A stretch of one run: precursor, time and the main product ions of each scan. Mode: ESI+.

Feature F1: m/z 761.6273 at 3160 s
183.989 : 999 / 184.976 : 237 / 281.157 : 111 / 282.043 : 41 / 283.090 : 91 / 284.041 : 95 / 309.337 : 73 / 310.278 : 38 / 429.507 : 69 / 430.202 : 36 / 431.210 : 77 / 432.229 : 36 / 502.455 : 41 / 505.207 : 171 / 506.228 : 142 / 526.518 : 54 / 575.573 : 71 / 576.576 : 682 / 609.819 : 83 / 633.335 : 56 / 663.549 : 55 / 701.632 : 86 / 702.565 : 50 / 703.777 : 76 / 712.500 : 181 / 726.742 : 36 / 743.647 : 290 / 744.842 : 50

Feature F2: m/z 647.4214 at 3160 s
479.234 : 65 / 535.296 : 538 / 591.359 : 999 / 647.421 : 907

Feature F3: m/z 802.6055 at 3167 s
91.054 : 41 / 93.070 : 35 / 95.085 : 51 / 104.107 : 16 / 105.070 : 25 / 109.101 : 39 / 117.070 : 28 / 119.085 : 36 / 121.101 : 22 / 123.116 : 22 / 125.000 : 43 / 131.085 : 40 / 133.101 : 18 / 135.117 : 16 / 145.101 : 23 / 146.981 : 999 / 159.116 : 18 / 184.073 : 700 / 193.037 : 27 / 239.237 : 16 / 313.273 : 106 / 441.237 : 19 / 444.218 : 28 / 445.221 : 35 / 487.220 : 44 / 597.485 : 78 / 619.468 : 381 / 653.443 : 16

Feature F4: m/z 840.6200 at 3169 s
91.054 : 13 / 95.086 : 15 / 104.107 : 10 / 125.000 : 26 / 131.086 : 10 / 146.981 : 115 / 184.073 : 999 / 185.076 : 22 / 186.075 : 11 / 227.200 : 30 / 233.067 : 22 / 233.191 : 11 / 277.217 : 21 / 309.278 : 313 / 635.505 : 41 / 655.552 : 59 / 657.484 : 270 / 699.519 : 14 / 781.473 : 31

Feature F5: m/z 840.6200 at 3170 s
184.120 : 41 / 309.334 : 77 / 627.682 : 13 / 653.623 : 134 / 654.642 : 146 / 655.657 : 999 / 656.569 : 28 / 657.632 : 63 / 698.874 : 19 / 699.629 : 100 / 709.579 : 13 / 742.749 : 19 / 781.569 : 335 / 782.653 : 16 / 822.870 : 37 / 823.812 : 12 / 840.619 : 64

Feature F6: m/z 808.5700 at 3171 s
184.031 : 999 / 185.000 : 263 / 186.062 : 77 / 227.199 : 202 / 255.252 : 202 / 283.283 : 378 / 284.077 : 11 / 415.356 : 12 / 537.487 : 17 / 621.557 : 25 / 649.642 : 11 / 650.527 : 32 / 666.577 : 21 / 749.711 : 14 / 790.896 : 10 / 791.750 : 18

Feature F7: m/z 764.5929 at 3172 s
184.069 : 385 / 552.524 : 12 / 577.664 : 62 / 578.680 : 76 / 579.658 : 386 / 580.625 : 13 / 623.651 : 999 / 624.579 : 17 / 666.698 : 11 / 705.437 : 17 / 706.695 : 145 / 746.707 : 23

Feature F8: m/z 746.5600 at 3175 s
184.093 : 999 / 185.066 : 224 / 186.124 : 83 / 622.710 : 16 / 686.604 : 24 / 687.621 : 68 / 727.802 : 14 / 728.725 : 22

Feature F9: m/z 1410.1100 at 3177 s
685.680 : 17 / 686.813 : 19 / 703.677 : 591 / 704.681 : 474 / 705.641 : 27 / 706.675 : 769 / 707.665 : 467 / 717.679 : 33 / 718.764 : 32 / 720.717 : 103 / 721.695 : 53 / 809.850 : 18 / 810.878 : 25 / 830.708 : 15 / 886.840 : 12 / 887.827 : 17 / 889.698 : 999 / 890.726 : 728 / 891.820 : 17 / 1351.225 : 20

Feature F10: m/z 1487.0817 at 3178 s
704.685 : 26 / 706.608 : 960 / 707.637 : 283 / 708.660 : 55 / 720.658 : 130 / 721.662 : 30 / 730.680 : 81 / 731.656 : 68 / 732.677 : 31 / 744.642 : 193 / 756.672 : 99 / 757.668 : 112 / 758.764 : 53 / 780.679 : 295 / 781.691 : 392 / 782.691 : 999 / 783.650 : 53 / 784.668 : 31 / 794.642 : 33 / 795.706 : 42 / 796.705 : 136 / 889.692 : 35 / 964.839 : 27 / 965.781 : 77 / 966.815 : 44 / 967.789 : 51 / 1428.204 : 32 / 1429.202 : 70

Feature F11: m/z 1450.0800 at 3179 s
703.814 : 13 / 704.789 : 26 / 706.658 : 842 / 707.605 : 19 / 718.720 : 29 / 719.647 : 13 / 720.684 : 139 / 730.708 : 11 / 731.795 : 14 / 732.707 : 12 / 744.678 : 999 / 745.668 : 41 / 746.727 : 25 / 758.695 : 138 / 829.833 : 18 / 830.767 : 12 / 889.729 : 48 / 927.746 : 79 / 928.808 : 38 / 929.774 : 31 / 930.866 : 10 / 1391.174 : 54

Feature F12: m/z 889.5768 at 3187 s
184.073 : 999 / 224.759 : 46 / 226.146 : 45 / 233.068 : 109 / 289.249 : 110 / 341.305 : 111 / 345.277 : 143 / 346.313 : 46 / 474.204 : 51 / 622.722 : 47 / 629.552 : 76 / 745.477 : 64

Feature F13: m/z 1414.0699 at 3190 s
706.682 : 802 / 707.654 : 999 / 708.629 : 358 / 720.642 : 108 / 721.659 : 150 / 722.659 : 62 / 791.795 : 11 / 792.829 : 15 / 889.770 : 39 / 890.744 : 72 / 891.766 : 29 / 1354.256 : 30 / 1355.293 : 36

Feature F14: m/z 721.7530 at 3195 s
125.000 : 18 / 184.073 : 999 / 185.077 : 263 / 186.077 : 161 / 187.081 : 26 / 198.088 : 38 / 385.275 : 18 / 386.277 : 31

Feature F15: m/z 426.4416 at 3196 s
366.398 : 23 / 367.408 : 12 / 368.428 : 11 / 370.439 : 35 / 380.468 : 13 / 382.389 : 12 / 391.378 : 16 / 392.481 : 11 / 408.484 : 999 / 409.420 : 165

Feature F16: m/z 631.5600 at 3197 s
145.045 : 93 / 147.120 : 78 / 161.172 : 87 / 163.190 : 138 / 164.180 : 84 / 175.203 : 107 / 187.149 : 79 / 189.209 : 90 / 190.155 : 103 / 204.227 : 94 / 262.218 : 90 / 267.275 : 108 / 271.308 : 121 / 272.274 : 205 / 289.285 : 198 / 290.269 : 262 / 291.278 : 102 / 328.408 : 110 / 341.422 : 78 / 342.366 : 144 / 345.347 : 525 / 346.317 : 999 / 347.411 : 621 / 519.670 : 78 / 557.683 : 207 / 573.611 : 92 / 575.656 : 167 / 613.695 : 689

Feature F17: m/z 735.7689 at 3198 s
125.000 : 20 / 184.073 : 999 / 185.077 : 226 / 186.077 : 121 / 187.081 : 14

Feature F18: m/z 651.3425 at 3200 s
151.122 : 10 / 181.222 : 14 / 184.100 : 15 / 277.265 : 80 / 295.293 : 752 / 296.172 : 24 / 322.052 : 393 / 371.124 : 17 / 591.620 : 24 / 593.340 : 23 / 594.477 : 87 / 595.445 : 97 / 605.683 : 11 / 615.735 : 11 / 632.142 : 20 / 632.748 : 45 / 633.624 : 231 / 634.409 : 999

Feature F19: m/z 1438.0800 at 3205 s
706.665 : 917 / 707.643 : 96 / 708.645 : 30 / 720.693 : 149 / 721.691 : 11 / 730.659 : 67 / 731.818 : 112 / 732.702 : 999 / 733.724 : 22 / 744.789 : 14 / 745.841 : 11 / 746.730 : 146 / 791.750 : 12 / 889.785 : 62 / 890.815 : 14 / 891.896 : 13 / 915.763 : 58 / 916.723 : 13 / 1379.277 : 64

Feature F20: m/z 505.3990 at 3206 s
109.127 : 23 / 136.960 : 27 / 165.144 : 31 / 221.176 : 23 / 225.207 : 26 / 239.251 : 21 / 249.241 : 28 / 281.100 : 35 / 283.144 : 36 / 309.306 : 25 / 363.396 : 21 / 377.378 : 22 / 387.409 : 31 / 392.475 : 41 / 417.314 : 26 / 431.515 : 21 / 445.464 : 64 / 447.507 : 137 / 449.408 : 180 / 463.560 : 62 / 469.466 : 104 / 473.523 : 200 / 475.504 : 423 / 486.860 : 68 / 487.525 : 999 / 488.373 : 62 / 489.154 : 30 / 496.784 : 65

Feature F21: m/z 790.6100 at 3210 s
184.054 : 128 / 184.907 : 12 / 591.585 : 12 / 603.689 : 92 / 604.668 : 113 / 605.668 : 999 / 606.562 : 26 / 648.745 : 27 / 649.616 : 680 / 650.526 : 14 / 692.661 : 13 / 731.624 : 39 / 732.682 : 106 / 771.970 : 14 / 772.874 : 28

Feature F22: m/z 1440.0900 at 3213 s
706.709 : 747 / 707.703 : 861 / 708.745 : 249 / 720.700 : 115 / 721.689 : 123 / 722.696 : 42 / 732.698 : 768 / 733.673 : 999 / 734.680 : 302 / 746.688 : 108 / 747.721 : 129 / 748.781 : 38 / 818.842 : 14 / 889.802 : 39 / 890.796 : 61 / 891.791 : 25 / 915.799 : 45 / 916.822 : 68 / 917.789 : 30 / 1380.251 : 64 / 1381.240 : 48

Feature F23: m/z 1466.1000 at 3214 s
732.739 : 845 / 733.710 : 999 / 734.680 : 276 / 746.731 : 98 / 747.703 : 152 / 748.700 : 39 / 818.836 : 10 / 915.800 : 47 / 916.749 : 64 / 917.787 : 22 / 1406.141 : 36 / 1407.260 : 28

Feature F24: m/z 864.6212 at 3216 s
522.772 : 22 / 540.631 : 299 / 679.676 : 175 / 680.450 : 10 / 702.677 : 27 / 732.698 : 207 / 733.674 : 999 / 734.329 : 40 / 806.790 : 31 / 832.853 : 13 / 846.851 : 14

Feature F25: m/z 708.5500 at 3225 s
125.000 : 24 / 184.073 : 999 / 185.077 : 251 / 186.077 : 110 / 309.279 : 13

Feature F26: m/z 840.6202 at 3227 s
91.054 : 26 / 93.071 : 28 / 95.085 : 45 / 109.101 : 31 / 124.999 : 32 / 133.101 : 24 / 157.194 : 18 / 184.073 : 999 / 227.201 : 49 / 274.106 : 21 / 309.276 : 73 / 361.917 : 24 / 402.296 : 19 / 533.614 : 18 / 596.458 : 19 / 655.558 : 158 / 657.385 : 111 / 687.836 : 21 / 699.529 : 41

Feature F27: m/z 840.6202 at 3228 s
184.114 : 14 / 309.379 : 12 / 653.685 : 80 / 654.739 : 137 / 655.673 : 999 / 656.611 : 19 / 657.638 : 21 / 699.650 : 193 / 700.735 : 11 / 708.723 : 12 / 709.724 : 15 / 742.801 : 23 / 755.730 : 21 / 781.658 : 40 / 782.649 : 18 / 822.753 : 39 / 823.764 : 16

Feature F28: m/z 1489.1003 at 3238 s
706.699 : 53 / 707.675 : 37 / 732.657 : 999 / 733.657 : 311 / 734.683 : 74 / 746.671 : 155 / 747.663 : 50 / 748.732 : 14 / 755.667 : 23 / 756.677 : 276 / 757.688 : 362 / 758.693 : 975 / 759.669 : 22 / 770.667 : 47 / 771.710 : 50 / 772.693 : 125 / 782.688 : 43 / 783.673 : 62 / 784.785 : 34 / 817.790 : 14 / 843.858 : 14 / 915.753 : 72 / 916.874 : 12 / 939.733 : 13 / 941.858 : 59 / 966.813 : 14 / 1430.282 : 29 / 1431.321 : 57

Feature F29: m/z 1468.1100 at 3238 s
98.984 : 32 / 104.107 : 15 / 125.000 : 92 / 127.004 : 10 / 184.073 : 999 / 185.077 : 200 / 186.077 : 100 / 187.081 : 12

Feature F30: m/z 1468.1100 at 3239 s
732.687 : 356 / 733.690 : 956 / 734.666 : 999 / 735.653 : 557 / 736.692 : 98 / 746.666 : 61 / 747.699 : 147 / 748.684 : 152 / 749.692 : 79 / 750.692 : 20 / 818.816 : 14 / 819.767 : 13 / 858.762 : 11 / 915.645 : 11 / 916.755 : 50 / 917.763 : 77 / 918.741 : 39 / 919.777 : 11 / 1408.232 : 69 / 1409.205 : 24

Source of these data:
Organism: Homo sapiens
MS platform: LTQ Orbitrap Velos
Study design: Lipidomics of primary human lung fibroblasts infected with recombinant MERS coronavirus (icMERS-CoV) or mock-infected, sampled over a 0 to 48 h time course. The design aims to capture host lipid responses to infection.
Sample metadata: time: 24 h; method: lipidomics LC-MS/MS, HSST3 column, positive mode; material: primary lung fibroblasts; treatment: icMERS-CoV infection
Title: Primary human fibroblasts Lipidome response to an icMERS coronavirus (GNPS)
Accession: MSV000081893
